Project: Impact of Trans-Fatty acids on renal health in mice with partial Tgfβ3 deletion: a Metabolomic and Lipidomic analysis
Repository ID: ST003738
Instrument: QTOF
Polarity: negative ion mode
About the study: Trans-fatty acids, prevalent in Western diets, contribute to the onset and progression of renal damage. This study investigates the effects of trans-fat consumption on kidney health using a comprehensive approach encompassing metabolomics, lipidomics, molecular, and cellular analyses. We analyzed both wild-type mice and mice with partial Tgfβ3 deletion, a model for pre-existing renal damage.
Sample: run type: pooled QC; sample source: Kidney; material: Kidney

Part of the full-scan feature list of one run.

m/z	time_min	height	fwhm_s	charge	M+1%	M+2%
450.979	22.83	1.1e3	63	-	-	-
233.027	22.83	9.0e2	37	-	-	-
574.970	22.84	2.0e3	105	-	-	-
160.984	22.84	2.0e3	9	-	-	-
626.970	22.86	2.1e3	90	-	-	-
524.972	22.86	2.1e3	356	-	-	-
706.960	22.86	1.7e3	94	-	-	-
1012.928	22.86	1.7e3	113	-	-	-
554.977	22.86	9.7e2	55	-	-	-
702.965	22.86	9.4e2	68	-	-	-
328.983	22.88	2.4e3	170	-	-	-
628.965	22.88	1.4e3	170	-	-	-
606.967	22.88	1.3e3	118	-	-	-
412.979	22.88	1.2e3	59	-	-	-
495.973	22.89	1.3e3	157	-	-	-
701.966	22.89	1.1e3	49	-	-	-
550.973	22.91	3.3e3	160	-	-	-
160.977	22.91	2.3e3	40	-	-	-
704.976	22.91	1.5e3	157	-	-	-
792.954	22.91	1.2e3	120	-	-	-
228.990	22.93	2.3e3	163	-	-	-
478.974	22.93	1.6e3	142	-	-	-
656.964	22.93	1.4e3	101	-	-	-
131.996	22.93	9.7e2	22	-	-	-
490.976	22.94	9.9e2	41	-	-	-
729.940	22.94	9.8e2	72	-	-	-
89.025	22.94	9.1e2	10	-	-	-
872.942	22.96	2.1e3	343	-	-	-
796.960	22.96	2.1e3	343	-	-	-
674.959	22.96	2.0e3	144	-	-	-
253.919	22.96	1.2e3	326	-	-	-
572.963	22.98	1.7e3	127	-	-	-
822.946	22.99	2.2e3	184	-	-	-
804.971	22.99	1.8e3	305	-	-	-
756.957	22.99	1.6e3	289	-	-	-
116.986	22.99	1.5e3	48	-	-	-
180.899	22.99	1.5e3	49	-	-	-
404.978	22.99	1.4e3	140	-	-	-
778.956	22.99	1.3e3	191	-	-	-
422.972	22.99	1.3e3	143	-	-	-
372.974	22.99	1.0e3	34	-	-	-
592.964	23.01	3.8e3	129	-	-	-
712.953	23.01	3.5e3	186	-	-	-
774.950	23.01	2.2e3	390	-	-	-
740.961	23.01	1.6e3	156	-	-	-
188.947	23.01	1.2e3	11	-	-	-
324.885	23.01	1.0e3	45	-	-	-
209.927	23.01	1.0e3	40	-	-	-
598.852	23.01	1.0e3	108	-	-	-
152.903	23.01	9.3e2	11	-	-	-
772.949	23.03	2.1e3	192	-	-	-
776.960	23.03	2.1e3	382	-	-	-
146.960	23.03	2.0e3	112	-	-	-
258.982	23.03	1.4e3	272	-	-	-
532.977	23.03	9.6e2	47	-	-	-
208.984	23.04	1.7e3	120	-	-	-
672.956	23.06	1.9e3	161	-	-	-
622.959	23.06	1.9e3	144	-	-	-
472.968	23.06	1.5e3	147	-	-	-
1024.942	23.08	1.2e3	72	-	-	-
178.951	23.08	1.1e3	166	-	-	-
1495.264	23.09	1.1e3	6	1	89	-
1486.233	23.09	1.0e3	7	1	76	-
258.916	23.11	1.7e3	69	-	-	-
296.989	23.11	1.3e3	115	-	-	-
770.960	23.11	1.0e3	134	-	-	-
1115.988	23.11	9.1e2	61	-	-	-
319.890	23.13	1.0e3	25	-	-	-
1190.930	23.13	8.9e2	157	-	-	-
307.856	23.14	2.0e3	703	-	-	-
1145.928	23.14	1.1e3	223	-	-	-
1090.936	23.16	1.3e3	706	-	-	-
682.966	23.16	1.1e3	164	-	-	-
890.950	23.18	2.0e3	194	-	-	-
940.947	23.18	1.8e3	271	-	-	-
131.995	23.18	9.8e2	10	-	-	-
642.960	23.19	3.1e3	294	-	-	-
828.952	23.19	1.1e3	371	-	-	-
308.980	23.19	9.4e2	26	-	-	-
269.131	23.21	1.0e3	20	-	-	-
156.997	23.23	3.3e3	95	-	-	-
218.985	23.23	2.7e3	657	-	-	-
854.968	23.23	1.8e3	362	-	-	-
1398.218	23.24	9.6e2	39	1	87	84
110.978	23.26	2.7e3	209	-	-	-
130.944	23.26	2.2e3	303	-	-	-
990.943	23.26	1.6e3	635	-	-	-
454.974	23.29	9.1e2	7	-	-	-
160.989	23.31	2.2e3	80	-	-	-
852.955	23.31	9.9e2	202	-	-	-
148.901	23.33	1.1e3	41	-	-	-
878.948	23.34	9.3e2	275	-	-	-
180.973	23.36	3.7e3	7	-	-	-
204.956	23.38	1.4e3	51	-	-	-
372.974	23.41	9.6e2	43	-	-	-
98.955	23.43	3.5e3	696	-	-	-
942.945	23.44	9.1e2	84	-	-	-
94.922	23.46	9.1e2	21	-	-	-
256.894	23.49	1.0e3	40	-	-	-
375.950	23.51	1.1e3	42	-	-	-
118.980	23.51	1.0e3	17	-	-	-
374.987	23.51	9.9e2	37	-	-	-
328.955	23.54	9.3e2	44	-	-	-
720.963	23.54	9.1e2	50	-	-	-
163.926	23.56	9.1e2	20	-	-	-
443.830	23.56	9.1e2	36	-	-	-
131.969	23.63	1.1e3	40	-	-	-
254.930	23.64	1.2e3	28	-	-	-
188.948	23.64	1.1e3	32	-	-	-
422.971	23.66	9.8e2	76	-	-	-
406.862	23.68	9.8e2	46	-	-	-
180.914	23.71	9.9e2	10	-	-	-
217.952	23.71	8.9e2	40	-	-	-
204.955	23.73	1.1e3	21	-	-	-
1144.925	23.74	3.5e3	273	-	-	-
160.989	23.78	2.2e3	37	-	-	-
180.900	23.81	1.7e3	14	-	-	-
293.987	23.83	9.9e2	31	-	-	-
148.901	23.84	1.2e3	32	-	-	-
430.928	23.88	8.9e2	40	-	-	-
750.959	23.89	3.8e3	420	-	-	-
104.958	23.89	9.6e2	21	-	-	-
94.923	23.93	9.2e2	30	-	-	-
294.985	23.94	1.1e3	28	-	-	-
118.980	23.94	1.1e3	66	-	-	-
1024.940	23.94	1.1e3	35	-	-	-
203.940	23.96	9.4e2	20	-	-	-
374.987	23.98	1.1e3	9	-	-	-
89.025	23.98	9.9e2	9	-	-	-
180.914	23.99	1.1e3	10	-	-	-
222.950	24.01	9.3e2	56	-	-	-
388.873	24.04	1.1e3	6	-	-	-
176.909	24.09	9.5e2	98	-	-	-
754.967	24.09	9.4e2	6	-	-	-
328.903	24.11	1.2e3	182	-	-	-
456.861	24.11	1.0e3	89	-	-	-
180.905	24.13	1.8e3	16	-	-	-
204.956	24.13	1.1e3	11	-	-	-
188.947	24.14	1.2e3	114	-	-	-
275.905	24.16	1.0e3	100	-	-	-
129.867	24.16	9.0e2	43	-	-	-
98.939	24.18	1.7e3	451	-	-	-
801.959	24.18	9.7e2	110	-	-	-
119.947	24.18	9.3e2	13	-	-	-
99.945	24.21	1.2e3	7	-	-	-
254.928	24.21	1.1e3	19	-	-	-
1122.925	24.21	9.4e2	247	-	-	-
592.836	24.21	9.1e2	68	-	-	-
430.928	24.26	1.0e3	123	-	-	-
238.934	24.26	9.1e2	41	-	-	-
1194.922	24.29	9.8e2	148	-	-	-
204.956	24.33	1.2e3	10	-	-	-
846.957	24.34	1.9e3	622	-	-	-
206.942	24.36	1.1e3	29	-	-	-
248.905	24.38	8.9e2	7	-	-	-
146.960	24.41	2.1e3	29	-	-	-
86.954	24.41	1.2e3	99	-	-	-
170.871	24.43	1.0e3	22	-	-	-
157.931	24.44	8.9e2	19	-	-	-
147.962	24.48	1.0e3	39	-	-	-
312.172	24.53	1.2e3	311	-	-	-
269.131	24.53	9.3e2	59	-	-	-
262.859	24.54	1.1e3	159	-	-	-
238.932	24.54	9.4e2	7	-	-	-
160.977	24.56	2.5e3	45	-	-	-
160.989	24.56	2.4e3	45	-	-	-
860.955	24.56	9.9e2	125	-	-	-
443.830	24.56	9.8e2	215	-	-	-
173.871	24.56	9.0e2	12	-	-	-
851.954	24.58	9.2e2	4	-	-	-
180.900	24.59	1.6e3	21	-	-	-
654.977	24.59	1.2e3	56	-	-	-
732.964	24.61	9.0e2	119	-	-	-
204.956	24.63	1.1e3	12	-	-	-
240.062	24.63	9.8e2	64	-	-	-
99.945	24.68	1.1e3	17	-	-	-
119.946	24.68	9.6e2	31	-	-	-
94.920	24.71	1.0e3	34	-	-	-
262.912	24.73	9.1e2	6	-	-	-
388.872	24.73	9.0e2	52	-	-	-
254.932	24.74	1.2e3	9	-	-	-
139.892	24.74	9.9e2	61	-	-	-
131.969	24.76	9.7e2	36	-	-	-
393.894	24.76	9.5e2	90	-	-	-
374.986	24.78	1.0e3	39	-	-	-
206.942	24.78	9.7e2	32	-	-	-
137.900	24.78	9.5e2	54	-	-	-
297.048	24.81	9.1e2	17	-	-	-
806.968	24.83	1.5e3	526	-	-	-
217.952	24.83	9.5e2	40	-	-	-
186.935	24.86	1.9e3	695	-	-	-
204.955	24.86	1.4e3	7	-	-	-
981.939	24.86	1.2e3	671	-	-	-
322.892	24.86	9.9e2	20	-	-	-
272.959	24.86	8.9e2	35	-	-	-
324.885	24.88	1.3e3	66	-	-	-
802.959	24.89	8.9e2	193	-	-	-
238.934	24.91	1.1e3	42	-	-	-
924.939	24.93	1.7e3	728	-	-	-
180.900	24.94	1.6e3	14	-	-	-
1024.941	24.94	1.2e3	38	-	-	-
410.987	24.94	9.9e2	53	-	-	-
290.937	24.94	9.2e2	26	-	-	-
174.878	24.99	1.0e3	15	-	-	-
254.929	24.99	9.8e2	5	-	-	-
820.953	24.99	9.5e2	27	-	-	-
146.961	25.01	2.1e3	65	-	-	-
176.952	25.03	2.3e3	370	-	-	-
131.969	25.03	1.2e3	51	-	-	-
178.977	25.03	9.6e2	10	-	-	-
119.946	25.04	1.1e3	5	-	-	-
113.990	25.08	9.6e2	13	-	-	-
340.203	25.11	9.1e2	16	-	-	-
122.933	25.13	1.3e3	535	-	-	-
294.984	25.13	1.3e3	72	-	-	-
203.941	25.14	1.2e3	216	-	-	-
114.948	25.14	9.6e2	9	-	-	-
204.956	25.18	1.1e3	7	-	-	-
1026.942	25.18	9.3e2	244	-	-	-
269.131	25.19	1.2e3	172	-	-	-
89.025	25.19	9.8e2	10	-	-	-
86.953	25.21	1.0e3	51	-	-	-
690.964	25.21	9.1e2	67	-	-	-
225.898	25.21	8.9e2	52	-	-	-
640.967	25.23	9.2e2	73	-	-	-
180.900	25.24	1.6e3	23	-	-	-
678.962	25.24	1.2e3	340	-	-	-
1112.920	25.24	1.2e3	230	-	-	-
1080.926	25.24	1.2e3	530	-	-	-
692.957	25.26	2.7e3	384	-	-	-
456.861	25.26	1.1e3	76	-	-	-
138.907	25.26	1.0e3	85	-	-	-
199.899	25.26	9.4e2	36	-	-	-
104.957	25.28	1.2e3	52	-	-	-
374.986	25.28	1.0e3	28	-	-	-
896.953	25.29	1.6e3	629	-	-	-
291.885	25.29	9.4e2	10	-	-	-
388.872	25.33	9.5e2	25	-	-	-
308.909	25.34	1.1e3	33	-	-	-
94.995	25.36	1.1e3	104	-	-	-
412.980	25.38	9.4e2	36	-	-	-
270.980	25.46	1.0e3	66	-	-	-
206.942	25.48	9.4e2	39	-	-	-
170.871	25.49	1.0e3	16	-	-	-
173.871	25.49	9.4e2	43	-	-	-
976.946	25.53	1.2e3	426	-	-	-
526.975	25.53	9.6e2	23	-	-	-
322.891	25.53	9.6e2	10	-	-	-
728.809	25.54	9.3e2	244	-	-	-
854.827	25.56	9.5e2	18	-	-	-
742.954	25.58	2.2e3	650	-	-	-
654.977	25.58	9.8e2	103	-	-	-
147.940	25.58	9.8e2	15	-	-	-
942.941	25.58	9.8e2	382	-	-	-
356.924	25.58	9.6e2	21	-	-	-
912.936	25.59	2.2e3	333	-	-	-
1024.938	25.59	1.4e3	73	-	-	-
1006.944	25.59	1.1e3	267	-	-	-
174.997	25.59	1.0e3	41	-	-	-
181.992	25.59	1.0e3	28	-	-	-
90.905	25.61	1.5e3	331	-	-	-
962.932	25.63	2.0e3	225	-	-	-
180.900	25.63	1.8e3	32	-	-	-
860.946	25.63	1.1e3	54	-	-	-
906.948	25.64	1.3e3	335	-	-	-
810.957	25.64	1.3e3	356	-	-	-
144.959	25.64	1.2e3	181	-	-	-
856.952	25.66	1.4e3	371	-	-	-
290.936	25.66	1.2e3	203	-	-	-
852.955	25.66	1.0e3	115	-	-	-
910.949	25.66	9.1e2	50	-	-	-
404.978	25.68	1.0e3	172	-	-	-
337.205	25.69	1.1e3	345	-	-	-
235.999	25.71	1.2e3	284	-	-	-
365.888	25.71	1.1e3	209	-	-	-
870.950	25.71	8.9e2	68	-	-	-
160.977	25.73	3.0e3	102	-	-	-
952.948	25.73	1.0e3	233	-	-	-
792.857	25.73	9.9e2	388	-	-	-
118.980	25.73	9.9e2	16	-	-	-
270.980	25.73	9.1e2	48	-	-	-
204.956	25.78	1.3e3	17	-	-	-
373.953	25.78	1.1e3	13	-	-	-
275.905	25.78	9.2e2	55	-	-	-
264.965	25.84	9.7e2	46	-	-	-
592.836	25.84	9.1e2	74	-	-	-
147.962	25.84	8.9e2	12	-	-	-
188.947	25.88	1.2e3	31	-	-	-
93.035	25.88	1.1e3	18	-	-	-
204.955	25.91	1.3e3	10	-	-	-
262.912	25.91	9.0e2	32	-	-	-
318.980	25.93	1.4e3	329	-	-	-
99.945	25.93	1.3e3	64	-	-	-
644.851	25.93	1.3e3	309	-	-	-
254.928	25.93	1.0e3	15	-	-	-
217.952	25.93	8.9e2	16	-	-	-
180.914	25.94	1.1e3	9	-	-	-
860.949	25.94	9.9e2	66	-	-	-
253.919	25.94	9.4e2	29	-	-	-
862.940	25.96	2.7e3	356	-	-	-
760.962	25.96	1.4e3	413	-	-	-
266.151	25.96	9.4e2	33	-	-	-
566.902	25.96	8.9e2	27	-	-	-
388.874	25.98	1.0e3	36	-	-	-
238.933	25.98	9.9e2	99	-	-	-
374.986	25.98	9.5e2	20	-	-	-
135.903	25.99	2.7e3	484	-	-	-
146.960	25.99	1.8e3	20	-	-	-
462.973	25.99	1.4e3	178	-	-	-
996.946	25.99	1.3e3	726	-	-	-
131.969	25.99	1.0e3	6	-	-	-
950.945	26.01	2.3e3	724	-	-	-
110.982	26.01	1.6e3	12	-	-	-
178.951	26.01	1.3e3	120	-	-	-
154.992	26.01	1.0e3	71	-	-	-
93.909	26.03	2.2e3	432	-	-	-
94.922	26.03	1.7e3	24	-	-	-
86.977	26.03	1.5e3	217	-	-	-
236.929	26.03	8.9e2	34	-	-	-
293.987	26.04	9.7e2	27	-	-	-
94.995	26.04	9.7e2	72	-	-	-
262.859	26.06	1.1e3	254	-	-	-
104.959	26.09	1.1e3	11	-	-	-
217.952	26.09	8.9e2	72	-	-	-
174.997	26.11	9.4e2	10	-	-	-
228.964	26.11	8.9e2	89	-	-	-
180.915	26.13	1.0e3	7	-	-	-
173.871	26.19	9.9e2	15	-	-	-
180.904	26.21	1.4e3	14	-	-	-
384.982	26.24	1.2e3	18	-	-	-
266.151	26.26	9.6e2	10	-	-	-
225.897	26.26	9.1e2	8	-	-	-
254.930	26.28	1.1e3	14	-	-	-
86.954	26.28	1.1e3	166	-	-	-
373.954	26.29	1.7e3	16	-	-	-
145.895	26.29	1.5e3	224	-	-	-
294.985	26.29	1.1e3	44	-	-	-
324.885	26.31	1.0e3	102	-	-	-
181.992	26.31	1.0e3	195	-	-	-
522.967	26.33	1.2e3	134	-	-	-
94.923	26.33	1.0e3	12	-	-	-
213.915	26.33	8.9e2	37	-	-	-
319.890	26.34	1.2e3	314	-	-	-
203.943	26.34	1.0e3	10	-	-	-
376.926	26.34	9.4e2	22	-	-	-
702.965	26.34	9.0e2	13	-	-	-
61.989	26.38	1.8e3	606	-	-	-
104.956	26.38	1.4e3	25	-	-	-
254.928	26.38	1.1e3	16	-	-	-
462.975	26.39	1.5e3	57	-	-	-
473.286	26.39	1.5e3	131	-	-	-
946.949	26.39	1.4e3	664	-	-	-
204.956	26.41	1.1e3	7	-	-	-
839.943	26.41	1.1e3	379	-	-	-
170.944	26.41	1.0e3	14	-	-	-
495.972	26.41	9.8e2	14	-	-	-
256.894	26.43	1.2e3	350	-	-	-
204.941	26.44	2.3e3	352	-	-	-
412.979	26.44	1.0e3	19	-	-	-
94.920	26.46	1.1e3	20	-	-	-
388.874	26.46	9.2e2	24	-	-	-
374.984	26.48	9.3e2	19	-	-	-
1194.922	26.49	9.4e2	86	-	-	-
299.027	26.49	9.0e2	9	-	-	-
93.035	26.51	1.1e3	37	-	-	-
220.981	26.53	1.4e3	108	-	-	-
172.990	26.54	1.0e3	46	-	-	-
262.912	26.54	9.2e2	11	-	-	-
492.899	26.54	9.1e2	25	-	-	-
178.951	26.56	1.3e3	87	-	-	-
690.964	26.58	1.0e3	218	-	-	-
104.959	26.61	9.8e2	14	-	-	-
254.932	26.64	1.1e3	8	-	-	-
204.955	26.64	1.1e3	9	-	-	-
499.968	26.64	8.9e2	9	-	-	-
138.906	26.74	1.1e3	56	-	-	-
262.911	26.74	9.6e2	21	-	-	-
188.948	26.78	1.2e3	10	-	-	-
780.823	26.78	1.0e3	223	-	-	-
136.910	26.79	2.6e3	555	-	-	-
170.943	26.79	9.8e2	15	-	-	-
176.909	26.81	1.1e3	137	-	-	-
1046.943	26.81	1.0e3	693	-	-	-
902.952	26.81	1.0e3	357	-	-	-
236.929	26.81	9.0e2	34	-	-	-
368.977	26.81	9.0e2	18	-	-	-
202.940	26.83	1.7e3	323	-	-	-
424.911	26.83	9.6e2	281	-	-	-
454.975	26.84	9.1e2	11	-	-	-
732.965	26.88	9.0e2	7	-	-	-
154.991	26.89	1.1e3	157	-	-	-
430.929	26.89	9.9e2	95	-	-	-
333.937	26.91	9.4e2	64	-	-	-
654.976	26.91	8.9e2	155	-	-	-
178.978	26.93	1.1e3	19	-	-	-
116.997	26.94	2.2e3	10	-	-	-
854.827	26.94	9.4e2	46	-	-	-
94.921	26.96	1.1e3	53	-	-	-
266.151	26.96	9.0e2	33	-	-	-
139.892	26.98	1.2e3	85	-	-	-
